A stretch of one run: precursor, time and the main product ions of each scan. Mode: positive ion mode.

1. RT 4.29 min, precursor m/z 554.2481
TOP (> 60 %): 554.2441
MID (5–25 %): 125.0997; 173.1351; 457.3304; 475.3023; 518.2229; 520.2678; 534.1959; 536.2366; 552.2037

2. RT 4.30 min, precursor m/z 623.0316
TOP (> 60 %): 540.0066; 623.0327
HIGH (25–60 %): 477.9902; 558.0161
MID (5–25 %): 331.9534; 393.9704; 413.9771; 415.9725; 455.9876; 475.9947

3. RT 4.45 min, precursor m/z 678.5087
TOP (> 60 %): 348.1251; 384.1012
HIGH (25–60 %): 276.1954; 316.1873; 386.0993
MID (5–25 %): 280.0999; 349.1274; 366.0934; 366.1381; 385.1039

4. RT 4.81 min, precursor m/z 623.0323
TOP (> 60 %): 540.0063; 623.0325
HIGH (25–60 %): 477.9894; 558.0162
MID (5–25 %): 393.9703; 413.9767; 415.9725; 455.9874; 475.9929; 541.0092

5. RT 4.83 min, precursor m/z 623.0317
TOP (> 60 %): 540.0060; 623.0312
HIGH (25–60 %): 477.9893; 558.0167
MID (5–25 %): 393.9705; 413.9759; 415.9722; 455.9875; 475.9934; 541.0085

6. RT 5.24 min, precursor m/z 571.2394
TOP (> 60 %): 455.2595; 571.2388
HIGH (25–60 %): 365.3203; 437.2470; 456.2610; 517.2090; 535.2168; 553.2243
MID (5–25 %): 438.2546; 473.2704

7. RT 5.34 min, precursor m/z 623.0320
TOP (> 60 %): 540.0061; 623.0312
HIGH (25–60 %): 477.9881; 558.0158
MID (5–25 %): 393.9704; 413.9774; 415.9719; 455.9879; 475.9933; 541.0059

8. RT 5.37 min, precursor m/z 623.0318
TOP (> 60 %): 540.0063; 623.0316
HIGH (25–60 %): 477.9900; 558.0166
MID (5–25 %): 393.9706; 413.9760; 415.9709; 455.9866; 475.9942; 541.0074

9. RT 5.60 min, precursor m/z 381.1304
TOP (> 60 %): 381.1293
MID (5–25 %): 97.9906; 133.9702; 150.9923; 151.9810; 178.9926; 206.9696; 247.9346; 265.0452; 376.9299

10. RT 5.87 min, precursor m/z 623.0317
TOP (> 60 %): 540.0067; 623.0318
HIGH (25–60 %): 477.9903; 558.0177
MID (5–25 %): 331.9539; 393.9704; 413.9764; 415.9736; 455.9879; 475.9934

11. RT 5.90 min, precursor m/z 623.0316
TOP (> 60 %): 540.0067; 623.0322
HIGH (25–60 %): 477.9898; 558.0159
MID (5–25 %): 393.9708; 413.9760; 415.9727; 455.9866; 475.9930; 541.0079

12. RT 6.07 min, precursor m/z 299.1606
TOP (> 60 %): 299.1627
HIGH (25–60 %): 158.1880
MID (5–25 %): 133.9648; 134.9921; 186.2221; 202.1266; 240.2686; 269.1270

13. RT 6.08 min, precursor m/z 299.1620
TOP (> 60 %): 158.1913; 299.1616
HIGH (25–60 %): 165.9520; 186.2192
MID (5–25 %): 150.9405; 152.0268; 164.1489; 205.0395; 255.1250; 277.0750

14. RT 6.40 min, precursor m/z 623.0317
TOP (> 60 %): 540.0060; 623.0318
HIGH (25–60 %): 477.9892; 558.0167
MID (5–25 %): 393.9709; 413.9762; 415.9723; 455.9880; 475.9943; 541.0085

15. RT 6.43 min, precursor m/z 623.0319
TOP (> 60 %): 540.0068; 623.0338
HIGH (25–60 %): 477.9901; 558.0187
MID (5–25 %): 393.9707; 413.9762; 415.9726; 455.9879; 475.9933; 541.0103

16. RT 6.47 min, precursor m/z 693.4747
TOP (> 60 %): 693.4772
LOW (≤ 5 %): 308.2724; 478.0008; 519.9929; 540.0070; 602.0394; 653.9753

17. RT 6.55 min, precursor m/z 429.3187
TOP (> 60 %): 311.2930; 429.3188
MID (5–25 %): 130.9921; 169.0307; 312.3015; 324.3268
LOW (≤ 5 %): 221.0392; 253.9225; 254.1367; 371.2319

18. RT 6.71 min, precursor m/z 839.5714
TOP (> 60 %): 839.5702
MID (5–25 %): 184.0715
LOW (≤ 5 %): 415.0533; 543.1265; 622.0342; 789.4645

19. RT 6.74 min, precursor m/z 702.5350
TOP (> 60 %): 184.0741
HIGH (25–60 %): 133.0862
MID (5–25 %): 177.1115; 185.0752; 503.3066; 644.0222; 702.5421
LOW (≤ 5 %): 178.1179; 221.1443

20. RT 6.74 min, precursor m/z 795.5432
TOP (> 60 %): 795.5453
MID (5–25 %): 133.0884; 184.0708; 243.1386; 539.9921; 540.0276; 711.9233; 713.9235; 729.9349; 731.9358

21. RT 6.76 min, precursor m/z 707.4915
TOP (> 60 %): 707.4921
MID (5–25 %): 184.0732
LOW (≤ 5 %): 111.0068; 185.0779; 382.7781; 473.0005; 502.5669; 602.0110; 619.4226; 660.8964

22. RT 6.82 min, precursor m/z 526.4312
TOP (> 60 %): 133.0867
HIGH (25–60 %): 177.1117; 184.0722; 327.2014
MID (5–25 %): 195.1214; 221.1347; 239.1487; 283.1797; 328.1990; 341.3018

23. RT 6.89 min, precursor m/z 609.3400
TOP (> 60 %): 609.3373
LOW (≤ 5 %): 113.0025; 151.9831; 173.0695; 177.0862; 184.0723; 267.1527; 340.9476; 355.1491; 373.1928

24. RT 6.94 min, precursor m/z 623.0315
TOP (> 60 %): 540.0059; 623.0330
HIGH (25–60 %): 477.9887; 558.0176
MID (5–25 %): 331.9540; 393.9704; 413.9777; 415.9728; 455.9884; 475.9948

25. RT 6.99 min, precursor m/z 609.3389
TOP (> 60 %): 609.3391
LOW (≤ 5 %): 115.9595; 151.0285; 184.0715; 289.0249; 379.2240; 397.0015; 415.1879; 534.0849

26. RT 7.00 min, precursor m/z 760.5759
TOP (> 60 %): 184.0731
HIGH (25–60 %): 133.0876
MID (5–25 %): 164.0068; 177.1147; 185.0752; 221.1401; 547.3289; 602.0214; 621.4844; 623.4957

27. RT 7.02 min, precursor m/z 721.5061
TOP (> 60 %): 721.5067
MID (5–25 %): 184.0737
LOW (≤ 5 %): 177.1083; 210.1168; 219.0029; 264.2631; 275.1926; 542.4940; 622.0355; 666.4752

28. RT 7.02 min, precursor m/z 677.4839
TOP (> 60 %): 677.4788
MID (5–25 %): 184.0735
LOW (≤ 5 %): 130.0618; 178.1335; 325.0466; 349.0016; 416.2592

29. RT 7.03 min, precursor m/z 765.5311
TOP (> 60 %): 765.5346
MID (5–25 %): 177.1090; 184.0727; 239.2380; 339.2897; 623.5035; 624.5201; 625.5221; 677.9623
LOW (≤ 5 %): 695.9833

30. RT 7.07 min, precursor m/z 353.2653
TOP (> 60 %): 184.0727
HIGH (25–60 %): 264.2694
MID (5–25 %): 98.9869; 124.9997; 353.2695
LOW (≤ 5 %): 137.1343; 235.1323; 254.2417; 256.2613; 302.1961

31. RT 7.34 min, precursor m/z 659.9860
TOP (> 60 %): 267.1226; 323.1876
HIGH (25–60 %): 163.1138; 324.1899
MID (5–25 %): 161.0804; 415.1749; 416.1789; 433.1813; 471.2408; 527.3035

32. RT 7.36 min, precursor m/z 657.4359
TOP (> 60 %): 267.1227; 323.1832
MID (5–25 %): 163.1129; 219.1717; 268.1234; 324.1882; 415.1718; 433.1850; 471.2341; 527.2964

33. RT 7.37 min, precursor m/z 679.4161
TOP (> 60 %): 679.4193
HIGH (25–60 %): 184.0732
MID (5–25 %): 121.0649; 150.1040; 323.1907; 677.2733
LOW (≤ 5 %): 133.0822; 348.1863; 389.2732; 415.1833

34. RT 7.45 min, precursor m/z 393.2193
TOP (> 60 %): 327.1621; 347.1884
HIGH (25–60 %): 307.1324; 309.1530; 311.1692; 325.1497; 328.1674; 329.1775; 365.2006
MID (5–25 %): 348.1921

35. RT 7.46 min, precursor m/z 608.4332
TOP (> 60 %): 347.1878
HIGH (25–60 %): 329.1763; 365.1974
MID (5–25 %): 184.0703; 264.2770; 309.1480; 311.1705; 327.1604; 330.1855; 348.1797

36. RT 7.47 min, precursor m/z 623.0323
TOP (> 60 %): 540.0057; 623.0328
HIGH (25–60 %): 477.9878; 558.0165
MID (5–25 %): 393.9693; 413.9775; 415.9720; 455.9875; 475.9942; 541.0093

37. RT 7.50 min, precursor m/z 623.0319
TOP (> 60 %): 540.0068; 623.0325
HIGH (25–60 %): 477.9896; 558.0176
MID (5–25 %): 331.9533; 393.9690; 413.9775; 415.9732; 455.9879; 475.9937

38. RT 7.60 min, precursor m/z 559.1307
TOP (> 60 %): 559.1307
MID (5–25 %): 223.0604; 224.0647; 225.0584; 226.0476; 227.0421; 287.0071; 299.0626; 301.0589; 358.0727

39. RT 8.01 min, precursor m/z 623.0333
TOP (> 60 %): 540.0074; 623.0334
HIGH (25–60 %): 477.9920; 558.0184
MID (5–25 %): 331.9533; 393.9726; 413.9762; 415.9735; 455.9884; 475.9950

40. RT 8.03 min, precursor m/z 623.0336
TOP (> 60 %): 540.0079; 623.0333
HIGH (25–60 %): 477.9911; 558.0170
MID (5–25 %): 393.9714; 413.9765; 415.9733; 455.9890; 475.9937; 541.0092

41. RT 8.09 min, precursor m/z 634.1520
TOP (> 60 %): 634.1497
MID (5–25 %): 223.0644; 225.0605; 226.0439; 285.0116; 301.0620; 357.0679; 358.0711
LOW (≤ 5 %): 287.0100; 356.0747

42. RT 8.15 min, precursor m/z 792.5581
TOP (> 60 %): 184.0738
HIGH (25–60 %): 651.5399
MID (5–25 %): 185.0768; 341.3098; 652.5408
LOW (≤ 5 %): 121.1019; 145.1035; 185.1299; 385.2763; 653.5411

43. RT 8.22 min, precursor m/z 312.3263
TOP (> 60 %): 312.3270
LOW (≤ 5 %): 102.0922; 130.1231; 154.0964; 198.2180; 225.0362; 267.8967; 277.8729; 296.1611; 297.2307

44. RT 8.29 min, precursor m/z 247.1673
TOP (> 60 %): 124.0878
HIGH (25–60 %): 148.0874
MID (5–25 %): 107.0632; 125.0904; 131.0546; 137.0816; 151.0579; 165.1130; 189.1183; 245.1344

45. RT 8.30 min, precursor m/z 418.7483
TOP (> 60 %): 359.1668
HIGH (25–60 %): 184.0744; 357.1506
MID (5–25 %): 125.0000; 163.0135; 165.0075; 181.0243; 231.0397; 248.0527; 358.1600

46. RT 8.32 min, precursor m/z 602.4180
TOP (> 60 %): 602.4208
HIGH (25–60 %): 298.1798
MID (5–25 %): 163.0744; 177.1255; 207.1008; 263.1676; 276.1596; 276.1975; 299.1862; 364.1749

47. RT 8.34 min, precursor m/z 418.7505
TOP (> 60 %): 359.1685
HIGH (25–60 %): 163.0166
MID (5–25 %): 125.0004; 149.0273; 181.0244; 184.0722; 225.0394; 357.1580; 358.1638; 360.1647

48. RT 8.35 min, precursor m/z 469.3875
TOP (> 60 %): 469.3857
LOW (≤ 5 %): 137.1289; 235.0973; 440.8352

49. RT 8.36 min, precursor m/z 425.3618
TOP (> 60 %): 425.3623
MID (5–25 %): 324.3250; 423.2015
LOW (≤ 5 %): 118.9582; 125.0035; 155.9876; 169.0366; 185.1345; 205.0236; 225.0299

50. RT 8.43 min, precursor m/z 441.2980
TOP (> 60 %): 441.2995
MID (5–25 %): 315.1537; 316.1597
LOW (≤ 5 %): 223.0282; 383.1927; 439.3742

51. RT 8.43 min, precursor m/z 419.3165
TOP (> 60 %): 149.0242
MID (5–25 %): 125.0002; 134.9919; 150.0259; 163.0150; 181.0291; 184.0742; 247.0477; 358.1624; 359.1637

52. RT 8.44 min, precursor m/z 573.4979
TOP (> 60 %): 573.4947
MID (5–25 %): 213.0773; 478.3292; 571.4090; 571.4582
LOW (≤ 5 %): 123.0856; 195.0718; 301.0671; 359.1739; 383.1602

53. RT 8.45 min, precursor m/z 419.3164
TOP (> 60 %): 149.0239
HIGH (25–60 %): 163.0146
MID (5–25 %): 125.0003; 150.0286; 165.0001; 167.0343; 181.0280; 184.0739; 201.0339; 359.1685

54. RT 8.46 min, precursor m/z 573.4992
TOP (> 60 %): 573.4969
MID (5–25 %): 213.0783; 359.1562; 478.3241; 571.4339
LOW (≤ 5 %): 139.1125; 180.0181; 383.1613; 504.3417

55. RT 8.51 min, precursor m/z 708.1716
TOP (> 60 %): 184.0735; 708.1707
MID (5–25 %): 185.0751; 223.0629; 301.0573; 302.0588; 355.0691; 357.0685; 360.0337; 361.0254

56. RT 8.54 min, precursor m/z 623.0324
TOP (> 60 %): 540.0076; 623.0338
HIGH (25–60 %): 477.9894; 558.0170
MID (5–25 %): 393.9714; 413.9774; 415.9729; 455.9875; 475.9940; 541.0092

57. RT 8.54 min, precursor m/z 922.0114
TOP (> 60 %): 922.0110
HIGH (25–60 %): 325.0016
MID (5–25 %): 315.0157; 326.0123
LOW (≤ 5 %): 184.0760; 281.0116; 323.0031; 326.9976; 677.9733; 789.9861

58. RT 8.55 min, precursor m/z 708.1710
TOP (> 60 %): 184.0727
MID (5–25 %): 185.0732; 706.4874; 708.1680
LOW (≤ 5 %): 360.0327

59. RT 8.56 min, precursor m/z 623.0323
TOP (> 60 %): 540.0065; 623.0336
HIGH (25–60 %): 477.9902; 558.0176
MID (5–25 %): 393.9706; 413.9773; 415.9731; 455.9870; 475.9943; 541.0087

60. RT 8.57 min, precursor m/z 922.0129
TOP (> 60 %): 922.0128
MID (5–25 %): 325.0018
LOW (≤ 5 %): 281.0121; 315.0167; 323.0041; 325.9991; 415.1756; 416.1786; 527.2957; 789.9980

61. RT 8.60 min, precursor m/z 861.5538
TOP (> 60 %): 415.1777; 471.2393; 527.3001
MID (5–25 %): 262.0492; 416.1779; 472.2411; 528.3069; 563.2332; 621.4772; 804.5472

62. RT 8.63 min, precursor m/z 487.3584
TOP (> 60 %): 277.1231
MID (5–25 %): 259.1129; 278.1281; 319.1731; 320.1701; 487.3517
LOW (≤ 5 %): 105.0345; 333.1902; 375.2285; 485.3531

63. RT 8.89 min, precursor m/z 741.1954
TOP (> 60 %): 299.0622; 359.0280
HIGH (25–60 %): 167.0559; 239.0944; 300.0631
MID (5–25 %): 225.0440; 301.0602; 344.9773; 360.0313; 415.0350

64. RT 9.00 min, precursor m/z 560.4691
TOP (> 60 %): 276.1957
HIGH (25–60 %): 294.2047
MID (5–25 %): 121.0636; 149.0948; 191.1446; 208.1729; 277.1970; 295.2101
LOW (≤ 5 %): 136.0838; 184.0712

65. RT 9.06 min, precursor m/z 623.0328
TOP (> 60 %): 540.0070; 623.0323
HIGH (25–60 %): 477.9906; 558.0173
MID (5–25 %): 393.9698; 413.9783; 415.9712; 455.9897; 475.9936; 541.0081

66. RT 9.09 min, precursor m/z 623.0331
TOP (> 60 %): 540.0071; 623.0323
HIGH (25–60 %): 477.9908; 558.0184
MID (5–25 %): 393.9716; 413.9792; 415.9761; 455.9897; 475.9937; 541.0106

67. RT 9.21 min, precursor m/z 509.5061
TOP (> 60 %): 254.2491; 282.2804
MID (5–25 %): 255.2500; 271.2762; 281.2950; 283.2816; 299.3075
LOW (≤ 5 %): 226.2135; 253.2637; 310.3086

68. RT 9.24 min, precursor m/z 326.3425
TOP (> 60 %): 326.3397
MID (5–25 %): 107.0836; 147.1179; 153.0705; 267.1167

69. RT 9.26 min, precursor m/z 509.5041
TOP (> 60 %): 226.2161; 254.2476; 282.2775
HIGH (25–60 %): 283.2798; 310.3115
MID (5–25 %): 225.2310; 227.2249; 253.2623; 271.2744; 281.2992

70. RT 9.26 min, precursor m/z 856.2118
TOP (> 60 %): 856.2068
HIGH (25–60 %): 299.0656; 355.0700; 356.0712; 357.0687; 361.0277
MID (5–25 %): 301.0597; 359.0302; 360.0278; 371.1003

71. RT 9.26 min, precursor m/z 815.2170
TOP (> 60 %): 239.0958; 299.0617; 355.0710
HIGH (25–60 %): 167.0549; 225.0434; 285.0113; 356.0751; 359.0298
MID (5–25 %): 357.0651; 415.0364

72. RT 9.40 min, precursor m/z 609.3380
TOP (> 60 %): 609.3362
MID (5–25 %): 109.0974; 310.3081; 327.3347
LOW (≤ 5 %): 99.0664; 182.1676; 274.1184; 323.3024; 355.0663

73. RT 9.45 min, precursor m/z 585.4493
TOP (> 60 %): 585.4480
HIGH (25–60 %): 583.4886
MID (5–25 %): 282.2854; 310.3130; 475.9843; 558.0178; 582.8956
LOW (≤ 5 %): 280.2624

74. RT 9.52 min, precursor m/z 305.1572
TOP (> 60 %): 305.1561
LOW (≤ 5 %): 110.0970; 238.0786

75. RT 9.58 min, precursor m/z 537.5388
TOP (> 60 %): 282.2799
MID (5–25 %): 264.2676; 281.2950; 283.2847; 299.3074
LOW (≤ 5 %): 175.0153; 254.2450; 256.2625

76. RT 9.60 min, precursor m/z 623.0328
TOP (> 60 %): 540.0074; 623.0325
HIGH (25–60 %): 475.9952; 477.9897; 558.0175
MID (5–25 %): 331.9536; 393.9715; 413.9777; 415.9725; 455.9875

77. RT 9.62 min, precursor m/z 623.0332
TOP (> 60 %): 540.0064; 623.0329
HIGH (25–60 %): 477.9898; 558.0168
MID (5–25 %): 331.9535; 393.9705; 413.9773; 415.9737; 455.9886; 475.9953

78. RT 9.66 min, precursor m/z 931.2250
TOP (> 60 %): 929.2285; 931.2278
HIGH (25–60 %): 355.0709; 356.0693; 357.0662
MID (5–25 %): 299.0612; 300.0630; 360.0241; 361.0248; 373.0993

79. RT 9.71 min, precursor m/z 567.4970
TOP (> 60 %): 567.4944
HIGH (25–60 %): 282.2784; 310.3110
MID (5–25 %): 281.2971; 284.2906; 299.3057; 309.3239; 311.3169; 327.3351
LOW (≤ 5 %): 564.6200

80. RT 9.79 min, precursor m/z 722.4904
TOP (> 60 %): 495.2667; 551.3284; 607.3918
HIGH (25–60 %): 496.2700; 552.3325; 608.3949; 663.4537; 685.4364
MID (5–25 %): 439.2032; 664.4572

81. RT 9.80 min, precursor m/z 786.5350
TOP (> 60 %): 124.0875
HIGH (25–60 %): 184.0728; 495.2668; 551.3299; 607.3926
MID (5–25 %): 125.0834; 496.2700; 552.3312; 608.3978; 663.4515

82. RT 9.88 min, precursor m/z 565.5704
TOP (> 60 %): 264.2691; 282.2787; 310.3089
MID (5–25 %): 265.2712; 281.2932; 283.2830; 299.3068; 309.3247; 311.3140; 563.3927

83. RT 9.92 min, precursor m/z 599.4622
TOP (> 60 %): 599.4604
MID (5–25 %): 183.0627
LOW (≤ 5 %): 111.0045; 123.0802; 401.2340

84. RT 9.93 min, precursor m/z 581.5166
TOP (> 60 %): 581.5140
MID (5–25 %): 209.0777; 252.2437; 579.4930
LOW (≤ 5 %): 173.0319; 282.2800; 297.2682; 401.2200; 426.3230; 495.9591

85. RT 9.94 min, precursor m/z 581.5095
TOP (> 60 %): 581.5096
MID (5–25 %): 579.4976
LOW (≤ 5 %): 133.9719; 195.1235; 253.1116; 299.3006; 579.5829

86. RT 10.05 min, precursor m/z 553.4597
TOP (> 60 %): 553.4637
HIGH (25–60 %): 550.6221; 551.6378
MID (5–25 %): 133.9733; 163.1105; 282.2737; 296.2910; 299.0612; 551.3599
LOW (≤ 5 %): 107.0485

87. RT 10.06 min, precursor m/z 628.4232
TOP (> 60 %): 572.3744
HIGH (25–60 %): 311.0811; 529.3234; 530.3269; 573.3768; 574.3765; 588.4013
MID (5–25 %): 211.0235; 571.3647; 625.5409

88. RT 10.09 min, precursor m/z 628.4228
TOP (> 60 %): 572.3708
HIGH (25–60 %): 573.3688; 587.3968
MID (5–25 %): 249.0767; 311.0792; 529.3191; 530.3286; 574.3786; 625.5356; 626.5410

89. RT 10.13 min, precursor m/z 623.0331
TOP (> 60 %): 540.0062; 623.0310
HIGH (25–60 %): 475.9943; 477.9895; 558.0182
MID (5–25 %): 331.9559; 393.9728; 413.9773; 415.9724; 455.9894

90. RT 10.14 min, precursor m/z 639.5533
TOP (> 60 %): 639.5565
HIGH (25–60 %): 637.5385
MID (5–25 %): 100.0447; 149.1332; 173.0570; 240.1514; 265.2800; 340.2298; 558.9512; 571.8896

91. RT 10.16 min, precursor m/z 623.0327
TOP (> 60 %): 540.0058; 623.0331
HIGH (25–60 %): 475.9891; 477.9897; 558.0162
MID (5–25 %): 393.9706; 413.9766; 415.9698; 455.9869; 541.0062

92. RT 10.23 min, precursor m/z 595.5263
TOP (> 60 %): 595.5270
HIGH (25–60 %): 310.3113; 593.5079
MID (5–25 %): 123.1175; 150.1028; 225.0012; 238.9812; 309.3262; 312.3130; 349.1740

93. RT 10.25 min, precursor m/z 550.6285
TOP (> 60 %): 550.6311
MID (5–25 %): 117.9623; 135.9706; 229.9587; 250.9095; 298.3575; 299.3087; 310.3123; 494.0032; 507.8788

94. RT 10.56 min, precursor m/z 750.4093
TOP (> 60 %): 709.3815
HIGH (25–60 %): 710.3867; 711.3831
MID (5–25 %): 712.3853; 713.3875

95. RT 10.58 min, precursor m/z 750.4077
TOP (> 60 %): 709.3811
HIGH (25–60 %): 710.3834; 711.3806
MID (5–25 %): 712.3845

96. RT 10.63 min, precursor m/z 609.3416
TOP (> 60 %): 609.3419
MID (5–25 %): 282.2799; 282.3037; 339.1524; 371.3019; 607.4073; 607.5326
LOW (≤ 5 %): 138.0640; 264.2666; 323.3029

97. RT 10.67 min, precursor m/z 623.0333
TOP (> 60 %): 540.0064; 623.0347
HIGH (25–60 %): 393.9709; 477.9888
MID (5–25 %): 413.9758; 415.9737; 455.9839; 457.9825; 475.9952; 558.0182

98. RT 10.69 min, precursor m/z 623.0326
TOP (> 60 %): 540.0068; 623.0349
HIGH (25–60 %): 477.9925; 558.0192
MID (5–25 %): 351.9609; 393.9726; 413.9785; 455.9883; 475.9896; 541.0127

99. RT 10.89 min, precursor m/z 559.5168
TOP (> 60 %): 559.5187
MID (5–25 %): 158.9651; 263.1750; 275.0890; 353.1676; 360.9903; 557.4006; 557.4473

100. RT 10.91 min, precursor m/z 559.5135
TOP (> 60 %): 559.5192
MID (5–25 %): 217.0388; 556.4500

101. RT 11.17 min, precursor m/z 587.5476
TOP (> 60 %): 587.5477
MID (5–25 %): 585.5448
LOW (≤ 5 %): 117.9628; 246.0129; 299.0658; 585.4694

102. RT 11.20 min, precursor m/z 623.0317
TOP (> 60 %): 540.0045; 623.0334
HIGH (25–60 %): 477.9860; 558.0218
MID (5–25 %): 393.9699; 413.9791; 415.9706; 455.9895; 475.9941; 621.4289

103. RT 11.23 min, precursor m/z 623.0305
TOP (> 60 %): 540.0057; 623.0314
HIGH (25–60 %): 393.9672; 475.9921; 477.9884; 558.0104
MID (5–25 %): 331.9563; 413.9787; 455.9849; 621.4166

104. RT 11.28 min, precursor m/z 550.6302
TOP (> 60 %): 550.6288
MID (5–25 %): 298.3423; 414.2971; 548.4053
LOW (≤ 5 %): 261.1386; 510.4887

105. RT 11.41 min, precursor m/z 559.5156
TOP (> 60 %): 559.5150
MID (5–25 %): 128.9467; 221.1752; 280.9440; 281.2901; 352.0756; 557.4428

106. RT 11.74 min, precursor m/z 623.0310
TOP (> 60 %): 540.0070; 623.0350
HIGH (25–60 %): 475.9889; 477.9841; 558.0184
MID (5–25 %): 351.9559; 413.9735; 415.9731; 455.9875; 541.0078

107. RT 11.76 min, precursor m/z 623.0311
TOP (> 60 %): 540.0087; 623.0393
HIGH (25–60 %): 477.9874; 541.0101; 558.0092
MID (5–25 %): 393.9764; 413.9740; 415.9664; 455.9805; 475.9941

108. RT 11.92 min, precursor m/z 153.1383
TOP (> 60 %): 153.1410
MID (5–25 %): 96.0814; 125.1082
LOW (≤ 5 %): 98.0871; 107.0572; 107.0735; 111.0895; 135.0945; 138.1163

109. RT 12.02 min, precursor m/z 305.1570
TOP (> 60 %): 305.1581
MID (5–25 %): 212.2403
LOW (≤ 5 %): 127.0005; 189.0190; 213.2450; 303.1374

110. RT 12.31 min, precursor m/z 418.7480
TOP (> 60 %): 359.1655
HIGH (25–60 %): 163.0155; 360.1706
MID (5–25 %): 124.9999; 164.9971; 181.0225; 184.0746; 227.0439; 357.1560; 358.1677

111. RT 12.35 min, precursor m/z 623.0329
TOP (> 60 %): 540.0065; 623.0322
HIGH (25–60 %): 477.9903; 558.0156
MID (5–25 %): 393.9702; 413.9758; 415.9733; 455.9887; 475.9940; 541.0108

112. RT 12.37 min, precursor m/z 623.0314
TOP (> 60 %): 540.0062; 623.0324
HIGH (25–60 %): 477.9893; 558.0170
MID (5–25 %): 393.9700; 413.9772; 415.9733; 455.9864; 475.9930; 541.0065

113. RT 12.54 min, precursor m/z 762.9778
TOP (> 60 %): 602.0214; 677.9645; 695.9778; 721.9527; 739.9664
HIGH (25–60 %): 540.0053
MID (5–25 %): 477.9932; 678.9560; 693.9720; 696.9706

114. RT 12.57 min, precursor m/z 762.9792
TOP (> 60 %): 677.9626; 695.9765
HIGH (25–60 %): 540.0053; 602.0232; 721.9503; 739.9622
MID (5–25 %): 184.0711; 693.9796; 696.9768; 740.9650

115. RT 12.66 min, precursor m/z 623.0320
TOP (> 60 %): 540.0059; 623.0325
HIGH (25–60 %): 477.9891; 558.0162
MID (5–25 %): 393.9709; 413.9759; 415.9732; 455.9870; 475.9941; 541.0103

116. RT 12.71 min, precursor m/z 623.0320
TOP (> 60 %): 540.0057; 623.0312
HIGH (25–60 %): 477.9889; 558.0159
MID (5–25 %): 393.9704; 413.9766; 415.9727; 455.9872; 475.9936; 541.0078

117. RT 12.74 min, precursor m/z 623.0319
TOP (> 60 %): 540.0060; 623.0308
HIGH (25–60 %): 477.9889; 558.0167
MID (5–25 %): 331.9541; 393.9708; 413.9774; 415.9718; 455.9872; 475.9941

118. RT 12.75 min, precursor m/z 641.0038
TOP (> 60 %): 602.0262
MID (5–25 %): 199.1070; 234.8795; 243.2100; 266.9097; 344.8644; 518.0016; 538.1700; 603.0333; 622.0270

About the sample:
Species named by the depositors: Chordata
Acquired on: maXis
Health: no disease reported
Method: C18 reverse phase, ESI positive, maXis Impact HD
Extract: methanol (100%)
Material: feces (bile acid extract)
Animal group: birds
Data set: TEST Bile Acids
Repository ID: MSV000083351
